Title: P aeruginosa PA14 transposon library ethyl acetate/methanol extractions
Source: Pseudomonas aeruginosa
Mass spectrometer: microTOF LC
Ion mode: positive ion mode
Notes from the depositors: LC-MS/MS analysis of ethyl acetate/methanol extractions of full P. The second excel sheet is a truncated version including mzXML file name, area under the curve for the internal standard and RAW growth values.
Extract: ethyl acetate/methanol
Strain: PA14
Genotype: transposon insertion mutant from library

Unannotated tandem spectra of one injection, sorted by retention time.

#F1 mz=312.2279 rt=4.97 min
312.2314: 100
310.2177: 22
245.1072: 4
228.1406: 3
216.1015: 5
212.1084: 3
210.0903: 6
202.0835: 4
200.1004: 5
198.0872: 8
189.0779: 10
188.0703: 30
186.0798: 6
185.0810: 6
184.0746: 12
183.0695: 4
176.0674: 9
175.0606: 50
174.0557: 16
173.0800: 6
172.0762: 38
160.0730: 12
159.0671: 59
158.0610: 4
147.0671: 8
146.0589: 21
132.0436: 3
130.0626: 3

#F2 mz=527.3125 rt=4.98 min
527.3175: 100
517.2142: 4
382.2680: 10
381.2595: 64
358.3196: 4
357.1879: 48
340.1906: 4
331.2214: 4
317.1176: 5
313.1412: 4
305.3222: 4
305.1329: 4
299.1169: 4
283.1309: 9
281.1288: 7
270.1970: 5
242.1575: 5
235.1604: 5
212.1394: 8
211.1296: 77
203.0335: 5
189.0539: 5
174.0612: 5
173.0032: 5
169.0398: 7
159.0682: 4
142.9996: 4
120.8366: 5

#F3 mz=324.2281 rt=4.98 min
253.1183: 5
235.1017: 6
222.1211: 5
216.1203: 5
214.1196: 5
212.1117: 10
200.1138: 7
199.0982: 12
198.0903: 100
197.0833: 5
196.0678: 5
190.0261: 11
187.0856: 8
186.0945: 9
185.0784: 12
184.0762: 64
183.0636: 9
174.0948: 6
173.0840: 22
172.0755: 78
168.0838: 8
162.0566: 6
161.0763: 5
160.0730: 26
159.0689: 48
158.0569: 6
128.0531: 5
120.0462: 7

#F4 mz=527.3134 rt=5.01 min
527.3170: 100
450.9051: 7
419.1688: 7
383.2562: 8
382.2585: 22
381.2634: 74
358.1988: 15
357.1865: 59
329.1695: 7
317.1133: 6
300.1204: 10
287.1173: 6
281.1250: 6
273.1804: 6
270.1127: 7
268.1677: 8
245.0991: 15
233.0728: 6
229.1387: 6
212.1347: 10
211.1319: 66
193.0269: 6
187.0581: 14
173.0113: 6
159.0052: 8
134.9952: 6
124.9915: 6
85.0253: 8

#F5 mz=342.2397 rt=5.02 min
342.2419: 100
340.2224: 24
324.2317: 19
322.2085: 7
266.1569: 13
252.1617: 6
244.1256: 10
240.2353: 9
230.1182: 6
227.0735: 6
210.0822: 6
203.0911: 7
200.1089: 10
199.0869: 6
198.0936: 9
196.0728: 8
186.0900: 14
185.0825: 7
184.0740: 7
175.0631: 13
173.0700: 9
172.0734: 61
170.0893: 5
162.0523: 11
160.0716: 14
159.0646: 12
158.0524: 6
155.0658: 5

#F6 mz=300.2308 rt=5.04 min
300.2353: 100
298.2185: 19
186.0887: 4
185.0814: 4
184.0750: 11
173.0809: 4
172.0756: 19
160.0710: 3
159.0678: 32
158.0585: 1

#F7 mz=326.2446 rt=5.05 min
326.2483: 100
324.2336: 42
224.1074: 2
212.1033: 2
211.0952: 2
210.0918: 3
200.1083: 2
199.0965: 7
198.0889: 16
196.0765: 2
190.0311: 2
186.0889: 6
185.0826: 7
184.0757: 14
183.0679: 3
173.0800: 9
172.0750: 38
168.0861: 2
160.0749: 6
159.0663: 18
145.0536: 2

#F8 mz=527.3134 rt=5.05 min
527.3162: 100
525.3139: 5
383.2644: 5
382.2686: 14
381.2586: 72
372.9814: 4
363.2468: 5
358.1861: 6
357.1902: 45
357.0375: 5
353.1257: 4
329.1165: 4
301.2480: 4
300.2289: 6
287.1109: 6
271.1930: 5
270.1862: 5
269.1238: 4
253.1446: 5
245.1062: 8
229.1388: 5
211.1286: 60
189.0099: 5
187.0538: 8
169.0499: 11
153.0248: 4
134.9916: 4
124.0740: 4

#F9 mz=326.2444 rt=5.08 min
326.2487: 100
324.2318: 41
210.0957: 2
200.1047: 5
199.0955: 4
198.0900: 21
190.0311: 3
186.0903: 5
185.0811: 8
184.0746: 21
183.0664: 2
174.0793: 2
173.0814: 11
172.0747: 59
160.0732: 7
159.0662: 25
145.0519: 3

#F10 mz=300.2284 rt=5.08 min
300.2315: 100
298.3482: 2
298.2172: 50
228.1047: 2
214.0929: 3
198.0879: 5
188.0710: 2
186.0847: 6
185.0808: 11
184.0740: 23
175.0655: 3
173.0814: 5
172.0737: 15
168.0766: 3
160.0697: 6
159.0683: 25
158.0680: 2
147.0600: 2
145.0494: 3
117.0549: 2

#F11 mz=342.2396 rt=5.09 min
342.2438: 100
340.2257: 42
325.2363: 4
324.2310: 11
252.1342: 3
240.1321: 5
230.1114: 5
214.0950: 5
210.0983: 4
202.0922: 4
199.0983: 3
198.0906: 13
197.0841: 6
196.0737: 8
188.0695: 5
186.0848: 9
185.0753: 3
184.0735: 17
183.0687: 3
176.0672: 3
175.0615: 6
173.0793: 7
172.0747: 19
162.0529: 6
160.0728: 9
159.0669: 40
158.0591: 10
116.0502: 3

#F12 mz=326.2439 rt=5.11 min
326.2481: 100
324.2320: 42
284.2040: 1
270.1861: 2
254.1587: 2
240.1370: 1
238.1158: 1
224.1106: 1
214.1201: 3
210.0915: 2
200.1033: 4
199.0959: 5
198.0904: 19
190.0310: 3
187.0930: 2
186.0885: 5
185.0830: 5
184.0758: 7
183.0677: 4
182.1018: 2
178.0273: 2
174.0861: 1
173.0795: 9
172.0743: 40
168.0773: 2
160.0749: 8
159.0657: 19

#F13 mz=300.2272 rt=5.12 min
300.2301: 100
298.3461: 2
298.2170: 42
263.1263: 2
255.9003: 2
252.2325: 1
246.2651: 2
240.2308: 1
221.1149: 1
199.0959: 3
198.0898: 5
191.0131: 2
189.0448: 1
187.0922: 1
186.0826: 4
185.0818: 8
184.0762: 18
175.0674: 1
174.0564: 2
173.0836: 5
172.0759: 15
162.0563: 2
161.0356: 2
159.0673: 13
158.1047: 1
157.0485: 2
146.0597: 2
95.0802: 2

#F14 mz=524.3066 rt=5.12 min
433.2397: 14
409.1673: 11
381.2600: 100
358.1742: 9
357.1864: 73
349.1599: 12
347.1381: 14
329.1514: 9
305.1262: 19
301.1372: 13
290.1509: 8
288.1938: 9
287.1129: 14
281.1345: 13
269.1079: 9
263.0475: 20
245.1071: 18
245.0363: 14
211.1291: 84
209.0845: 18
207.0144: 9
203.0301: 10
201.0018: 10
195.0157: 13
187.0547: 16
185.0782: 13
163.1455: 9
153.1254: 42

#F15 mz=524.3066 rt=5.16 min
397.2430: 16
391.1711: 13
382.2590: 16
381.2628: 100
357.1873: 98
331.1400: 23
305.1211: 15
289.1581: 12
269.1140: 12
267.1148: 12
264.1125: 11
263.0467: 13
258.1487: 14
245.1060: 22
227.0944: 16
221.1057: 14
211.1322: 86
204.1009: 13
203.0940: 16
203.0186: 21
171.1258: 11
170.9968: 12
169.0462: 28
158.0568: 11
153.1223: 22
111.0448: 13
93.0711: 11
87.0414: 12

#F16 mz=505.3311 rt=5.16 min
172.1384: 6
171.1379: 48
154.1298: 11
153.1273: 100
135.1169: 26
111.1136: 8
109.0990: 6
107.0857: 5
97.0637: 3
95.0848: 3
93.0686: 3
83.0853: 3

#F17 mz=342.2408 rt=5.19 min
342.2426: 100
340.2163: 2
325.2339: 2
324.2303: 17
254.1460: 2
252.1317: 2
244.1379: 5
240.2225: 2
230.1146: 2
224.1110: 2
217.0959: 2
216.1015: 3
210.0961: 2
202.1387: 2
200.1077: 4
186.0870: 5
185.0812: 3
184.0757: 9
178.9814: 2
176.0657: 2
175.0625: 5
174.0538: 3
173.0772: 6
172.0743: 19
162.0595: 3
160.0691: 3
159.0670: 22
158.0550: 6

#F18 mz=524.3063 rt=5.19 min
493.3170: 11
433.2428: 14
415.2426: 14
397.2332: 20
381.2620: 100
373.2184: 11
357.1866: 80
329.1250: 18
313.1156: 12
305.1367: 12
287.1339: 18
269.1139: 15
264.0505: 11
245.1078: 24
213.0855: 14
211.1298: 42
198.9973: 14
196.0857: 14
189.0101: 27
171.1399: 38
169.0437: 13
158.9958: 11
154.1309: 12
153.1250: 35
140.9868: 14
135.1155: 22
134.9970: 12
109.0989: 12

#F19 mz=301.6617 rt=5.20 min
299.2268: 30
298.2135: 26
268.1786: 17
263.1191: 44
242.1814: 23
221.1057: 37
214.0896: 21
212.2396: 20
202.0843: 37
200.0777: 20
195.0872: 32
188.0473: 26
186.0608: 21
185.0656: 36
184.8271: 27
176.0721: 30
175.0618: 100
174.0591: 50
173.0744: 23
172.0706: 43
171.0136: 24
162.0404: 23
159.0667: 75
153.0013: 26
147.0679: 27
146.0593: 54
122.9972: 30
114.9611: 23

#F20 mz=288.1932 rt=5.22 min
288.1965: 100
286.1795: 49
238.1314: 2
213.1041: 2
200.0735: 5
189.0729: 5
188.0687: 17
187.0582: 5
186.0542: 47
176.0709: 5
175.0628: 59
174.0508: 4
171.0719: 3
162.0520: 2
159.0678: 6
158.0648: 3
147.0645: 4
146.0578: 6
144.0500: 2

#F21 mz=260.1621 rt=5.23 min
260.1648: 100
234.9355: 4
201.0707: 3
200.0687: 2
190.0894: 3
189.0802: 4
188.0695: 15
186.0588: 6
177.0678: 2
176.0621: 13
175.0605: 56
173.0870: 3
172.0822: 5
171.0636: 3
170.0646: 4
163.0562: 3
159.0638: 5
148.0728: 5
147.0687: 10
146.0620: 13
136.1027: 3
130.0733: 3
90.9131: 2

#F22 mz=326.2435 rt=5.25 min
326.2477: 100
324.2306: 57
312.2442: 3
311.1638: 4
255.1569: 5
240.1324: 4
219.0538: 3
203.0328: 3
200.1073: 3
199.1016: 5
198.0882: 10
190.0344: 9
186.0887: 10
185.0814: 15
184.0781: 10
183.0636: 3
175.0634: 7
174.9959: 4
173.0789: 14
172.0760: 53
161.0277: 4
160.0750: 7
159.0643: 18
154.0597: 3
147.0679: 3
146.0318: 3
144.0495: 4
134.9896: 4

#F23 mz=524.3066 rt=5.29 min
433.2466: 17
415.2382: 21
409.1819: 20
391.1619: 13
381.2591: 100
373.1523: 15
357.1876: 44
331.1419: 12
305.1261: 23
299.1172: 13
287.1202: 15
281.1291: 12
263.1146: 21
263.0465: 14
245.1062: 27
245.0331: 34
227.0975: 21
221.1041: 17
221.0302: 19
211.1300: 91
203.0210: 16
185.0090: 21
182.9948: 18
171.1319: 17
153.1249: 24
129.0493: 15
111.0450: 14
98.9729: 17

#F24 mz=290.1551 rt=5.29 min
288.1970: 100
287.1861: 5
263.1200: 4
245.1095: 14
227.0967: 5
221.0594: 3
189.0789: 11
188.0738: 8
176.0634: 9
175.0625: 46
171.0652: 4
168.0922: 3
159.0661: 7
144.0459: 3
137.0639: 6
121.0330: 3
119.0705: 4
111.0182: 4

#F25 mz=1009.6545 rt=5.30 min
359.2805: 17
341.2682: 11
293.1244: 10
275.1116: 5
257.1024: 3
239.0903: 5
189.1488: 29
172.1408: 9
171.1381: 100
154.1293: 4
153.1273: 54
135.1159: 5

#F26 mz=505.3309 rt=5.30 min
172.1389: 5
171.1385: 42
154.1293: 7
153.1261: 100
136.1191: 4
135.1157: 27
111.1114: 4
107.0844: 7
97.0631: 5

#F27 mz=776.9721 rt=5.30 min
562.2958: 61
561.2993: 100
544.2855: 22
543.2880: 46
451.2811: 17
433.2510: 14
415.2447: 22
410.1710: 15
409.1800: 32
397.2291: 19
373.2301: 20
373.1533: 18
366.2162: 19
357.7155: 13
331.1434: 19
305.1263: 13
288.1516: 13
284.1725: 16
263.0515: 21
245.1033: 13
245.0352: 26
207.0164: 13
203.0206: 28
201.0077: 18
153.1270: 27
129.0522: 29
85.0263: 52
71.0477: 13

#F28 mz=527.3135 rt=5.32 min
527.3209: 100
383.2647: 5
382.2639: 18
381.2659: 87
358.1906: 12
357.1889: 52
347.1389: 4
327.1162: 4
305.1293: 9
269.2550: 4
263.1219: 12
263.0449: 5
255.2283: 4
245.1005: 6
227.0940: 8
211.1306: 56
205.0401: 5
192.0368: 4
187.0600: 4
185.0098: 5
177.0086: 4
172.0740: 4
169.0454: 10
153.1276: 10
135.1049: 4
128.9853: 4
98.9729: 6
71.0477: 7

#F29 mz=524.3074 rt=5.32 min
434.2388: 12
428.5064: 9
417.8853: 10
417.2471: 10
415.2339: 13
409.1745: 9
391.1719: 10
381.2596: 72
357.1896: 100
347.1270: 11
330.1243: 9
313.0945: 12
305.1243: 18
298.2248: 12
274.1722: 11
270.1886: 10
266.1679: 10
263.0594: 17
254.1297: 9
245.1111: 14
211.1325: 38
209.0850: 9
171.1441: 29
169.0380: 17
159.0004: 9
153.1284: 23
109.0923: 10
85.0255: 9

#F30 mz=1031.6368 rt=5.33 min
575.1267: 3
539.1135: 3
529.3262: 13
528.3228: 24
527.3206: 100
451.2988: 4
391.6760: 3
382.2688: 3
357.1812: 5
189.1551: 4
171.1351: 4
153.1276: 3

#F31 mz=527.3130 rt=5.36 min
509.3122: 22
415.2314: 18
409.1749: 11
389.1319: 10
382.2633: 23
381.2620: 79
358.1917: 25
357.1859: 100
347.0914: 10
342.1408: 10
327.1110: 15
291.1454: 10
283.1848: 13
270.1899: 11
263.1090: 10
244.1397: 12
241.2599: 10
224.1016: 10
211.1313: 72
189.0453: 9
187.0607: 13
185.0874: 14
183.0982: 10
172.0907: 10
165.0893: 10
160.0829: 10
135.1156: 9
85.0255: 10

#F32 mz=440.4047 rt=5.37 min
390.2644: 7
342.3312: 4
341.3229: 23
340.3208: 100
300.2896: 18
298.7424: 5
284.2717: 18
283.2634: 67
282.2951: 7
268.1683: 5
229.1393: 6
219.1672: 6
206.9889: 5
203.0098: 5
202.1026: 7
107.0910: 6
98.0556: 8

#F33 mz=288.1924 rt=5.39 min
288.1965: 100
286.2934: 3
286.1792: 38
268.1685: 3
258.1492: 3
215.0895: 2
214.0795: 4
212.9556: 2
202.0872: 4
201.0813: 3
200.0765: 3
198.0894: 6
189.0774: 4
188.0689: 16
187.0628: 6
186.0546: 36
184.0713: 2
176.0675: 10
175.0604: 39
174.0554: 4
159.0666: 11
158.0613: 3
147.0660: 9
146.0585: 14
133.0519: 2
118.0642: 4
106.0646: 2
105.0299: 2

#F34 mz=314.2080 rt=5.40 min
312.2036: 32
295.1946: 10
288.1947: 12
249.1048: 10
245.1038: 11
227.0984: 13
221.1061: 10
210.0910: 13
207.1266: 10
203.0738: 10
199.0645: 10
193.0629: 9
188.0708: 22
187.0525: 10
186.0508: 52
184.0790: 18
177.0088: 10
176.0659: 24
175.0631: 100
174.0532: 17
170.0981: 10
162.0568: 16
161.0576: 13
159.0704: 20
151.1387: 10
147.0604: 14
146.0568: 51
120.0426: 9

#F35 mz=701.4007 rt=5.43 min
701.4079: 100
556.3443: 23
555.3482: 18
531.2831: 7
514.9265: 8
504.2499: 10
503.2427: 34
489.2200: 7
461.2513: 9
410.3015: 9
409.2883: 52
393.7473: 8
357.1942: 10
333.1127: 15
331.1519: 9
316.1109: 7
315.2136: 7
315.1051: 54
266.0014: 9
245.1066: 8
245.0367: 10
239.0865: 9
211.1293: 18
182.9946: 9
163.0237: 8
146.0339: 7
139.0033: 9
81.0701: 8

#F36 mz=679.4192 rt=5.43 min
381.2580: 13
369.2949: 12
275.1110: 13
257.1053: 12
240.0929: 10
239.0895: 12
217.1827: 12
213.0739: 18
201.0764: 12
200.1728: 11
199.1680: 53
189.1441: 9
181.1569: 68
172.1324: 18
171.1363: 55
164.1512: 13
163.1486: 51
154.1291: 20
153.1258: 100
149.0535: 9
139.1161: 8
135.1143: 15
125.0945: 12
113.0519: 9
107.0802: 10
99.0743: 9
97.0608: 22
93.0650: 8

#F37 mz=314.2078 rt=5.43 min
312.1915: 9
296.3307: 11
291.1343: 9
245.1066: 19
228.1367: 10
210.1000: 9
204.1010: 8
202.0786: 18
200.0676: 25
199.0962: 9
198.1069: 9
192.0544: 9
189.0750: 11
188.0689: 34
186.0542: 55
185.0439: 10
184.0704: 12
176.0685: 44
175.0635: 100
173.1207: 9
170.0896: 11
159.0652: 11
155.0741: 9
147.0602: 8
146.0601: 11
130.0661: 10
98.9758: 10
72.0775: 12

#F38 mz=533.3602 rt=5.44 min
531.4033: 7
494.3370: 7
343.1480: 7
258.1489: 11
199.1694: 18
182.1592: 12
181.1574: 19
179.1447: 50
179.0241: 8
173.0116: 9
171.1368: 45
163.1501: 18
161.1328: 34
155.1376: 7
154.1262: 23
153.1270: 100
151.1493: 9
138.1368: 12
137.1280: 17
135.1168: 16
129.0939: 8
119.0913: 8
111.1188: 10
109.1019: 14
97.0979: 7
95.0828: 17
91.0530: 7
71.0369: 8

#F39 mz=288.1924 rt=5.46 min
288.1961: 100
286.1798: 34
244.1348: 2
237.0211: 2
227.0883: 2
224.1109: 1
204.1008: 1
203.0822: 2
202.0889: 4
201.0706: 1
200.0763: 3
189.0792: 5
188.0677: 16
187.0633: 3
186.0556: 30
184.0766: 3
183.0721: 1
176.0653: 3
175.0619: 36
174.0539: 2
172.0737: 5
170.0586: 2
162.0551: 2
160.0665: 3
159.0642: 4
147.0633: 5
146.0593: 3
104.0522: 1

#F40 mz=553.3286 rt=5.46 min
553.3329: 100
409.2946: 37
408.2792: 31
407.2831: 76
372.9323: 9
363.3685: 10
358.1962: 9
357.1837: 54
317.1288: 10
315.0210: 8
314.2069: 9
305.9795: 12
298.1583: 13
286.1823: 23
280.3063: 8
270.1965: 9
263.0363: 8
260.1599: 8
235.1211: 8
216.1014: 8
211.1303: 59
209.0847: 9
187.0565: 8
172.0737: 8
163.1457: 9
147.9969: 8
129.0503: 8
81.0643: 8

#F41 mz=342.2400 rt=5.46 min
342.2412: 100
340.2519: 41
339.2857: 10
326.2632: 11
324.2256: 7
286.1310: 11
282.1779: 13
268.1784: 9
259.1636: 7
250.7569: 9
226.1192: 10
206.9978: 7
202.0933: 11
200.1047: 30
198.0971: 11
188.0666: 18
185.0813: 9
184.0731: 23
176.0684: 15
175.0588: 34
173.0786: 9
172.0780: 18
162.0565: 12
160.0587: 10
159.0637: 34
128.1179: 9
116.0503: 7
102.0850: 10

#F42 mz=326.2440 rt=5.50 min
324.2286: 10
289.1256: 9
273.1386: 10
271.1180: 12
255.1263: 13
245.1053: 18
237.1193: 11
231.0922: 9
227.0981: 11
226.1193: 11
209.0848: 9
197.1112: 9
195.0338: 9
193.0286: 18
192.0190: 10
190.0203: 13
186.0888: 24
185.0829: 54
184.0748: 87
181.0424: 10
173.0785: 18
172.0692: 63
168.0755: 29
166.0652: 9
160.0706: 9
159.0660: 100
146.0185: 9
135.0340: 13

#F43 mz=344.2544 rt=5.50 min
344.2562: 100
342.2408: 49
342.1067: 5
341.2693: 7
327.2543: 7
326.2452: 9
291.1995: 4
275.0699: 4
251.1407: 5
245.1165: 4
244.1295: 6
231.1116: 5
231.0438: 4
228.1463: 4
216.1015: 3
201.0798: 4
189.0845: 3
188.0721: 13
186.0894: 5
175.0538: 5
173.0954: 4
172.0798: 4
171.0636: 4
163.0562: 5
160.0666: 11
159.0666: 33
158.0649: 4
153.0802: 5

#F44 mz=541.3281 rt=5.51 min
539.3498: 11
423.2050: 14
396.2748: 16
395.2764: 100
383.1818: 11
371.1985: 36
357.1880: 28
353.1260: 11
341.3201: 44
340.3220: 55
310.0741: 10
288.1867: 11
283.2639: 33
277.1883: 11
263.1242: 10
260.1600: 10
243.1644: 11
227.0872: 12
225.1470: 21
211.1301: 34
191.0574: 11
189.1558: 12
169.0500: 11
162.0485: 12
153.0880: 15
123.1204: 11
89.0509: 10
82.0717: 10

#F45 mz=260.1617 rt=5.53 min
260.1652: 100
258.1997: 2
245.1031: 2
226.0903: 3
222.1113: 2
221.0675: 2
215.1278: 4
204.1098: 4
201.1066: 3
199.0869: 2
189.0887: 3
188.0700: 15
187.0552: 5
186.0559: 10
176.0637: 5
175.0610: 48
172.0707: 5
159.0613: 7
158.0631: 2
147.0650: 7
146.0615: 4
145.0340: 3
144.0455: 2
69.0683: 3

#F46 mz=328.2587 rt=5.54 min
326.3811: 8
326.2492: 100
291.1338: 5
273.1335: 15
269.1230: 5
263.1187: 8
257.1151: 7
255.1259: 9
245.1078: 8
229.1580: 5
221.0961: 5
218.0734: 4
214.1107: 5
211.1033: 5
205.0305: 5
203.0605: 4
199.0813: 5
191.0289: 5
190.0277: 7
188.0634: 5
186.0893: 7
185.0794: 7
184.0731: 19
176.0643: 5
173.0784: 16
172.0743: 25
159.0670: 19
146.0709: 6

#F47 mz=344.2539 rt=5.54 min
342.2429: 100
341.2643: 9
327.2423: 9
314.1163: 12
286.1847: 14
253.1039: 7
241.1406: 7
240.2340: 8
228.1419: 7
216.1012: 8
200.1135: 9
198.0858: 9
189.0974: 9
186.0931: 11
183.0633: 8
176.0682: 11
175.0631: 44
173.0784: 7
172.0770: 22
169.0269: 8
162.0564: 13
161.0517: 9
160.0744: 8
159.0639: 26
158.0643: 8
146.0568: 9
120.0460: 7
112.0883: 8

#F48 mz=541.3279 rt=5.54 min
541.3323: 100
539.3654: 16
538.3282: 13
451.2343: 11
433.1891: 8
411.2125: 12
397.1818: 9
395.2766: 82
381.2000: 9
371.2080: 20
357.1938: 27
341.1313: 9
340.3172: 26
329.1129: 10
315.1176: 8
301.0930: 9
283.2597: 12
277.1773: 10
272.2015: 9
260.1672: 26
259.1121: 10
247.0623: 10
226.1478: 8
225.1532: 22
211.1291: 14
207.1168: 13
187.0519: 10
130.0659: 9

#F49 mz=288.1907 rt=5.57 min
286.1795: 100
274.1822: 4
242.1810: 4
214.0819: 5
210.0904: 4
205.9534: 5
201.0755: 7
200.0714: 8
199.0869: 4
198.0919: 6
189.0774: 9
188.0703: 28
187.0580: 5
186.0565: 53
184.0803: 4
176.0628: 20
175.0610: 92
174.0496: 8
172.0768: 4
171.0967: 4
162.0585: 13
159.0675: 8
148.0665: 5
147.0697: 19
146.0580: 27
143.0714: 4
132.0854: 4
91.0528: 4

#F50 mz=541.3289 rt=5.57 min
541.3342: 100
539.3607: 10
395.2769: 32
376.7453: 9
371.2050: 12
366.3267: 10
357.1909: 34
341.3233: 14
340.3235: 24
313.0931: 12
298.7527: 10
283.2542: 24
277.1824: 8
273.0961: 8
269.2132: 7
259.1531: 8
258.0461: 8
225.1520: 8
211.1295: 34
197.1132: 10
193.1332: 11
187.0574: 9
173.0029: 7
169.0435: 15
148.0588: 7
120.9836: 8
115.0361: 8
109.0055: 7

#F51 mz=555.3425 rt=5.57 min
553.3362: 74
538.3525: 8
537.3600: 11
465.2586: 9
423.1913: 8
411.2555: 8
410.2857: 10
409.2927: 45
408.2760: 18
407.2757: 66
358.1957: 19
357.1885: 60
321.1938: 9
319.9612: 8
313.1009: 24
287.1668: 8
286.1766: 11
270.1880: 17
268.1677: 8
255.1463: 8
239.1620: 13
221.0959: 8
213.1317: 10
212.1266: 14
211.1286: 100
187.0569: 22
183.0547: 8
169.0435: 40
